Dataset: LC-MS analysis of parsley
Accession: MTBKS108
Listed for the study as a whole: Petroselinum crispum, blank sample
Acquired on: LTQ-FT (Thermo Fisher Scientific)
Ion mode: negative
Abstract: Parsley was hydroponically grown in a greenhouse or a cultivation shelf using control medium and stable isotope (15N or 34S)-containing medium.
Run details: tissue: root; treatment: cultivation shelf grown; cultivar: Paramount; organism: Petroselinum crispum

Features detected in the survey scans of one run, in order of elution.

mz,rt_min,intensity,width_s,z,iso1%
274.9563,9.26,1.4e4,8,-,-
845.3619,9.64,3.3e4,43,-,-
614.1912,9.68,1.8e4,15,-,-
1071.8231,9.68,1.2e4,10,-,-
789.6699,9.68,1.2e4,19,-,-
545.4123,9.70,2.2e4,42,-,-
602.9010,9.70,1.8e4,23,-,-
1074.3237,9.70,1.4e4,38,-,-
672.3909,9.73,2.8e4,43,-,-
502.4192,9.73,2.5e4,42,-,-
473.9256,9.75,5.4e4,52,-,-
773.8734,9.75,3.2e4,44,1,76
788.3709,9.75,2.6e4,44,-,-
729.3815,9.75,2.5e4,40,-,-
704.8805,9.75,1.4e4,40,-,-
645.3952,9.78,3.4e4,40,-,-
732.3789,9.78,2.9e4,38,2,102
772.8744,9.78,2.8e4,36,-,-
703.3849,9.78,2.0e4,28,1,31
1101.8165,9.78,1.6e4,20,-,-
1073.4902,9.78,1.3e4,28,3,186
786.3721,9.78,1.3e4,40,-,-
541.9009,9.78,1.2e4,48,-,-
831.3640,9.81,3.6e4,42,-,-
501.4205,9.81,3.0e4,31,-,-
716.3832,9.81,2.7e4,34,2,102
659.8924,9.81,2.2e4,38,2,80
960.3411,9.81,2.1e4,25,2,156
557.9103,9.81,2.1e4,45,-,-
1003.8344,9.81,1.7e4,35,2,63
929.8481,9.81,1.5e4,44,-,-
921.8477,9.81,1.4e4,33,-,-
833.3622,9.81,1.3e4,39,-,-
700.8861,9.84,4.5e4,44,-,-
758.8766,9.84,3.2e4,38,2,78
901.3534,9.84,2.6e4,36,2,152
602.4022,9.84,2.6e4,43,2,67
846.8597,9.84,2.4e4,40,-,-
987.8390,9.84,2.3e4,35,1,92
957.8438,9.84,2.3e4,40,-,-
614.1616,9.84,2.2e4,13,-,-
601.4038,9.84,2.1e4,32,-,-
1074.8238,9.84,2.0e4,42,-,-
617.3988,9.84,1.8e4,45,-,-
540.9001,9.84,1.8e4,46,-,-
545.9113,9.84,1.7e4,37,-,-
690.9303,9.84,1.6e4,10,-,-
904.8502,9.84,1.6e4,38,-,-
920.8487,9.84,1.5e4,35,-,-
789.6338,9.84,1.2e4,15,-,-
560.9078,9.87,3.9e4,42,-,-
558.4110,9.87,2.9e4,32,-,-
817.8654,9.87,2.8e4,42,1,59
888.8544,9.87,2.6e4,34,2,92
671.8907,9.87,2.2e4,22,-,-
587.4061,9.87,2.0e4,32,-,-
875.8559,9.87,1.7e4,42,2,67
543.9129,9.87,1.6e4,44,2,107
1187.8045,9.87,1.6e4,38,1,78
505.9157,9.87,1.5e4,48,-,-
949.5107,9.87,1.4e4,27,1,88
1044.8294,9.87,1.4e4,27,-,-
482.4277,9.87,1.2e4,48,-,-
389.9377,9.90,4.5e4,52,-,-
788.8701,9.90,4.1e4,44,2,50
773.3739,9.90,3.8e4,42,-,-
786.8719,9.90,3.5e4,42,2,88
616.3997,9.90,3.0e4,46,2,43
1072.8250,9.90,2.2e4,36,2,72
544.9116,9.90,2.1e4,29,-,-
873.3576,9.90,2.1e4,34,2,153
675.3882,9.90,1.7e4,30,-,-
1045.8289,9.90,1.6e4,38,1,78
886.8546,9.90,1.6e4,32,2,131
1116.8144,9.90,1.5e4,26,1,83
947.3431,9.90,1.5e4,20,2,79
1036.1624,9.90,1.4e4,28,-,-
703.8843,9.94,4.4e4,40,-,-
774.3732,9.94,4.2e4,43,1,49
644.8956,9.94,3.5e4,40,-,-
645.8955,9.94,2.9e4,48,2,61
772.3750,9.94,2.5e4,27,-,-
829.8644,9.94,2.4e4,29,2,121
959.3425,9.94,2.3e4,40,3,113
921.5154,9.94,1.6e4,22,-,-
988.1722,9.94,1.5e4,17,-,-
806.8676,9.94,1.5e4,35,-,-
591.9009,9.94,1.5e4,44,-,-
986.8406,9.94,1.3e4,28,-,-
988.3390,9.94,1.2e4,32,1,99
781.8626,9.94,1.2e4,24,-,-
558.9104,9.97,7.2e4,48,2,39
673.8909,9.97,6.2e4,46,2,50
702.8837,9.97,4.5e4,42,-,-
701.8870,9.97,4.4e4,44,2,45
601.9022,9.97,2.7e4,39,-,-
390.9347,9.97,2.7e4,57,-,-
930.8476,9.97,2.6e4,35,-,-
615.4008,9.97,2.4e4,42,-,-
789.8703,9.97,2.3e4,38,1,58
614.1796,9.97,2.3e4,29,-,-
1002.3357,9.97,1.9e4,34,2,101
561.9085,9.97,1.9e4,46,-,-
958.3423,9.97,1.9e4,27,-,-
275.9574,9.97,1.8e4,44,-,-
717.3822,9.97,1.8e4,41,-,-
274.9630,9.97,1.8e4,43,-,-
967.8328,9.97,1.7e4,24,-,-
932.3467,9.97,1.7e4,36,2,141
911.8527,9.97,1.6e4,27,1,65
943.8456,9.97,1.5e4,30,2,137
852.3506,9.97,1.5e4,35,-,-
761.8749,9.97,1.5e4,44,-,-
1017.3335,9.97,1.4e4,36,2,178
758.3772,9.97,1.4e4,22,-,-
600.9031,9.97,1.4e4,40,-,-
966.1346,9.97,1.3e4,46,-,-
789.6571,9.97,1.3e4,24,-,-
837.8539,9.97,1.3e4,18,2,105
1158.8104,9.97,1.2e4,37,1,102
844.8619,10.01,6.1e4,40,-,-
959.8419,10.01,4.3e4,39,-,-
519.2152,10.01,3.6e4,48,-,-
759.8760,10.01,3.5e4,42,2,58
815.8672,10.01,3.3e4,44,-,-
872.8574,10.01,2.8e4,35,-,-
588.4046,10.01,2.7e4,42,2,76
844.3628,10.01,2.7e4,44,-,-
887.8546,10.01,2.6e4,38,2,119
273.9623,10.01,2.4e4,34,-,-
842.8626,10.01,2.4e4,37,-,-
1015.8335,10.01,2.1e4,34,-,-
483.7266,10.01,2.0e4,46,-,-
950.8452,10.01,1.8e4,24,-,-
660.8921,10.01,1.6e4,35,-,-
518.8404,10.01,1.6e4,48,-,-
1058.8285,10.01,1.4e4,25,2,85
613.6964,10.01,1.4e4,44,-,-
617.8984,10.04,5.8e4,44,-,-
843.1054,10.04,4.3e4,44,-,-
816.8658,10.04,3.8e4,38,-,-
750.2120,10.04,3.7e4,46,-,-
962.2547,10.04,3.4e4,46,-,-
562.9568,10.04,3.3e4,48,-,-
1120.6231,10.04,3.2e4,44,-,-
747.0927,10.04,2.7e4,46,-,-
748.6491,10.04,2.5e4,46,-,-
846.3607,10.04,2.4e4,42,1,41
1122.3733,10.04,2.1e4,44,-,-
715.8835,10.04,2.0e4,36,-,-
847.0802,10.04,1.9e4,42,-,-
839.1677,10.04,1.8e4,44,-,-
518.4662,10.04,1.8e4,46,-,-
479.8511,10.04,1.6e4,44,-,-
818.3655,10.04,1.6e4,40,-,-
615.7997,10.04,1.6e4,42,-,-
403.9177,10.04,1.5e4,24,-,-
795.8597,10.04,1.4e4,20,-,-
921.1814,10.04,1.4e4,43,-,-
775.8719,10.04,1.4e4,40,-,-
643.8957,10.04,1.3e4,45,-,-
728.8807,10.07,7.0e4,46,-,-
474.9225,10.07,6.2e4,52,1,41
964.8382,10.07,4.2e4,48,1,26
958.8425,10.07,3.8e4,40,-,-
590.8996,10.07,3.4e4,48,-,-
874.8565,10.07,3.1e4,27,-,-
677.0300,10.07,2.5e4,50,-,-
614.1895,10.07,2.3e4,12,-,-
900.8538,10.07,2.3e4,38,-,-
673.2250,10.07,1.9e4,50,-,-
644.3962,10.07,1.9e4,43,-,-
1105.5315,10.07,1.6e4,10,-,-
746.8561,10.07,1.6e4,34,-,-
482.1042,10.07,1.5e4,44,-,-
771.8741,10.07,1.5e4,28,-,-
953.8334,10.07,1.5e4,14,-,-
835.5294,10.07,1.5e4,20,-,-
737.8699,10.07,1.4e4,22,2,129
518.0924,10.07,1.3e4,42,-,-
560.7606,10.07,1.3e4,44,-,-
674.4886,10.07,1.3e4,42,-,-
840.1485,10.07,1.2e4,35,-,-
559.4510,10.07,1.2e4,40,-,-
997.1685,10.07,1.2e4,31,-,-
845.8613,10.10,5.0e4,40,-,-
843.8632,10.10,4.1e4,40,-,-
517.7193,10.10,3.7e4,48,-,-
830.8645,10.10,3.5e4,38,1,78
562.0762,10.10,3.5e4,48,-,-
612.6502,10.10,3.4e4,48,-,-
614.7462,10.10,3.3e4,48,-,-
967.4355,10.10,2.9e4,48,-,-
516.9745,10.10,2.9e4,48,-,-
814.8668,10.10,2.6e4,24,-,-
832.3636,10.10,2.3e4,40,2,68
690.9678,10.10,2.2e4,12,-,-
560.3234,10.10,2.2e4,48,-,-
1016.3336,10.10,2.0e4,34,2,126
816.3669,10.10,1.8e4,38,-,-
